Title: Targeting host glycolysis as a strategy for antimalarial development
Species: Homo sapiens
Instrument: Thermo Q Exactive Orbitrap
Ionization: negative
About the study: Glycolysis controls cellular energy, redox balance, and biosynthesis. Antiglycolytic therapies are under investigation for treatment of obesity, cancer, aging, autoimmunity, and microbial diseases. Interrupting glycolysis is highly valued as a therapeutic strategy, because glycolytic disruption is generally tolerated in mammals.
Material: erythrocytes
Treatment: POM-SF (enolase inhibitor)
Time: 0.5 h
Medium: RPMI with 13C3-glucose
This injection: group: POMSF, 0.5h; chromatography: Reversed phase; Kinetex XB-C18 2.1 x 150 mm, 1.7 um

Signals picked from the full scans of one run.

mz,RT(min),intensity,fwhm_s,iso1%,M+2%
68.013,0.09,1.2e6,4,-,-
68.013,0.12,1.4e6,4,-,-
85.003,0.12,8.7e5,6,-,-
60.016,0.13,1.4e6,5,-,-
98.023,0.13,7.3e5,6,-,-
338.060,0.18,1.1e4,22,-,-
68.013,0.20,1.7e6,9,-,-
85.003,0.20,9.7e5,6,-,-
75.007,0.20,8.7e5,12,-,-
98.023,0.20,8.1e5,18,-,-
74.023,0.20,2.9e5,19,-,-
136.050,0.20,1.1e5,6,-,-
235.978,0.20,6.0e4,60,-,-
60.016,0.22,1.8e6,9,-,-
83.023,0.25,1.1e6,5,-,-
142.013,0.26,9.7e3,6,-,-
94.039,0.26,9.5e3,10,-,-
85.003,0.33,8.9e5,13,-,-
136.050,0.33,9.7e4,5,-,-
83.023,0.34,1.4e6,9,-,-
65.997,0.34,3.0e5,6,-,-
68.013,0.37,1.4e6,6,-,-
134.895,0.37,1.0e4,6,-,-
60.016,0.38,1.7e6,11,1,-
75.007,0.38,8.5e5,10,-,-
136.050,0.38,1.0e5,3,-,-
88.047,0.38,1.1e4,48,-,-
237.973,0.40,1.4e4,41,-,-
60.018,0.50,4.5e4,13,-,-
98.023,0.51,7.4e5,6,-,-
68.012,0.52,1.5e6,4,-,-
75.007,0.52,8.1e5,6,-,-
74.023,0.52,2.6e5,4,-,-
60.016,0.54,1.6e6,5,-,-
137.045,0.54,1.3e4,20,-,-
188.971,0.54,9.5e3,40,-,-
318.974,0.57,1.0e4,11,-,-
75.007,0.59,8.4e5,5,-,-
68.013,0.60,1.6e6,5,-,-
83.023,0.60,1.3e6,10,-,-
85.003,0.60,9.2e5,12,-,-
65.997,0.60,3.2e5,36,-,-
136.050,0.60,1.1e5,16,-,-
74.023,0.61,2.7e5,9,-,-
102.063,0.61,9.4e3,47,-,-
60.016,0.64,1.3e6,3,1,-
92.033,0.64,9.9e3,19,-,-
83.023,0.67,1.2e6,5,-,-
60.016,0.68,1.7e6,5,-,-
75.007,0.68,8.5e5,12,-,-
98.023,0.68,7.9e5,19,-,-
91.028,0.68,1.2e5,35,-,-
222.120,0.68,1.0e4,26,-,-
68.013,0.70,1.4e6,2,-,-
61.019,0.74,1.7e4,13,-,-
83.023,0.76,1.2e6,5,-,-
136.050,0.76,1.1e5,7,-,-
186.051,0.76,9.5e3,19,-,-
203.082,0.77,1.6e5,19,11,-
68.012,0.78,1.5e6,9,-,-
74.023,0.78,2.5e5,12,-,-
60.018,0.78,2.8e4,4,-,-
96.031,0.79,1.1e4,19,-,-
75.007,0.82,7.9e5,5,-,-
269.248,0.82,1.1e4,41,-,-
157.011,0.83,1.0e4,59,-,-
134.895,0.83,9.6e3,9,-,-
168.029,0.83,9.5e3,19,-,-
60.016,0.87,1.4e6,3,-,-
68.013,0.87,1.3e6,3,-,-
92.033,0.87,9.3e3,8,-,-
75.007,0.89,8.5e5,12,-,-
208.061,0.90,1.0e4,18,-,-
135.055,0.90,1.0e4,45,-,-
187.096,0.90,9.6e3,27,-,-
195.077,0.90,9.4e3,39,-,-
60.016,0.92,1.6e6,8,1,-
83.023,0.92,1.3e6,5,-,-
115.075,0.92,1.4e5,20,-,-
72.991,0.94,4.8e5,19,-,-
173.056,0.94,9.5e3,11,-,-
85.003,0.99,8.3e5,3,-,-
118.925,0.99,2.2e4,22,-,-
65.997,1.00,2.8e5,15,-,-
92.033,1.02,1.1e4,8,-,-
68.013,1.05,1.4e6,3,-,-
60.016,1.07,1.4e6,6,-,-
85.003,1.08,8.4e5,4,-,-
75.007,1.08,7.9e5,4,-,-
91.028,1.08,1.0e5,6,-,-
304.061,1.08,1.3e4,4,-,-
611.144,1.09,2.7e5,4,24,9
305.068,1.09,2.2e5,5,24,-
354.061,1.09,1.9e5,5,12,-
168.027,1.09,9.2e4,3,-,-
338.066,1.09,6.2e4,5,-,-
565.047,1.09,4.2e4,3,-,-
633.126,1.09,2.1e4,3,-,-
67.906,1.09,1.1e4,3,-,-
134.893,1.10,9.0e6,4,-,-
136.890,1.10,2.9e6,4,-,-
197.807,1.10,1.4e6,3,-,-
195.810,1.10,1.1e6,3,-,-
135.893,1.10,1.0e6,4,-,-
199.804,1.10,6.6e5,3,-,-
132.899,1.10,4.6e5,4,-,-
137.890,1.10,3.3e5,4,-,-
201.801,1.10,1.5e5,3,-,-
261.038,1.10,1.2e5,4,-,-
211.928,1.10,9.5e4,2,-,-
193.815,1.10,7.7e4,2,-,-
210.931,1.10,5.6e4,2,-,-
319.043,1.10,3.8e4,3,-,-
606.074,1.10,2.2e4,3,-,-
568.057,1.10,1.7e4,3,-,-
306.067,1.10,1.4e4,4,-,-
146.044,1.12,8.2e6,3,5,-
96.968,1.12,1.2e6,2,-,-
92.926,1.12,5.2e5,2,-,-
259.022,1.12,4.1e5,4,9,-
171.005,1.12,2.7e5,3,-,-
133.013,1.12,2.5e5,4,-,-
102.054,1.12,2.4e5,5,-,-
203.066,1.12,1.5e5,4,-,-
262.032,1.12,1.5e5,4,-,-
115.002,1.12,1.5e5,3,-,-
267.072,1.12,1.4e5,3,-,-
229.011,1.12,1.1e5,3,-,-
147.028,1.12,9.8e4,4,-,-
425.080,1.12,9.8e4,3,-,-
250.093,1.12,9.5e4,3,-,-
272.089,1.12,8.7e4,3,-,-
260.088,1.12,6.9e4,3,-,-
171.040,1.12,6.5e4,4,-,-
300.049,1.12,5.7e4,3,-,-
247.093,1.12,4.6e4,3,-,-
217.082,1.12,3.8e4,3,-,-
274.104,1.12,2.6e4,3,-,-
132.029,1.13,7.7e6,3,4,-
195.050,1.13,7.6e6,3,6,-
89.023,1.13,3.1e6,2,-,-
128.034,1.13,1.3e6,5,5,-
163.839,1.13,1.2e6,3,-,-
165.836,1.13,1.2e6,3,-,-
142.971,1.13,1.0e6,2,-,-
191.055,1.13,1.0e6,3,9,-
177.039,1.13,9.8e5,3,-,-
165.039,1.13,9.4e5,3,-,-
72.941,1.13,8.5e5,3,-,-
78.957,1.13,8.2e5,3,-,-
162.841,1.13,6.5e5,3,-,-
290.088,1.13,6.1e5,3,-,-
160.841,1.13,5.2e5,3,-,-
162.838,1.13,5.2e5,3,-,-
164.838,1.13,5.0e5,3,-,-
167.833,1.13,4.0e5,3,-,-
318.076,1.13,3.7e5,3,-,-
149.044,1.13,3.1e5,3,-,-
236.077,1.13,2.7e5,4,-,-
200.932,1.13,2.3e5,5,-,-
326.065,1.13,2.3e5,3,-,-
166.834,1.13,2.1e5,3,-,-
204.004,1.13,1.8e5,3,-,-
99.924,1.13,1.7e5,2,-,-
261.028,1.13,1.6e5,3,-,-
209.066,1.13,1.2e5,3,-,-
105.018,1.13,1.2e5,5,-,-
193.034,1.13,1.1e5,4,-,-
202.929,1.13,1.1e5,3,-,-
206.001,1.13,7.2e4,3,-,-
242.078,1.13,3.2e4,3,-,-
96.920,1.14,1.5e6,3,-,-
150.885,1.14,7.2e5,3,-,-
152.882,1.14,6.9e5,3,-,-
131.045,1.14,6.0e5,5,-,-
104.033,1.14,4.7e5,6,-,-
154.927,1.14,2.1e5,3,-,-
189.988,1.14,2.1e5,3,-,-
92.926,1.15,1.2e7,3,-,-
94.923,1.15,8.8e6,3,-,-
108.900,1.15,7.0e6,2,-,-
110.897,1.15,4.6e6,2,-,-
112.895,1.15,6.8e5,3,-,-
168.856,1.15,5.8e5,3,-,-
166.859,1.15,5.5e5,3,-,-
182.833,1.15,4.1e5,3,-,-
184.831,1.15,3.8e5,3,-,-
258.764,1.15,3.8e5,2,-,-
203.020,1.15,3.3e5,3,-,-
102.955,1.16,3.0e6,3,-,-
145.060,1.16,2.5e6,9,6,-
118.929,1.16,2.0e6,3,-,-
112.984,1.16,1.3e6,3,-,-
104.952,1.16,1.0e6,3,-,-
120.926,1.16,6.5e5,3,-,-
128.958,1.16,6.2e5,4,-,-
146.982,1.16,4.7e5,3,-,-
157.010,1.16,3.2e5,2,-,-
162.956,1.16,2.4e5,3,-,-
218.994,1.16,2.1e5,3,-,-
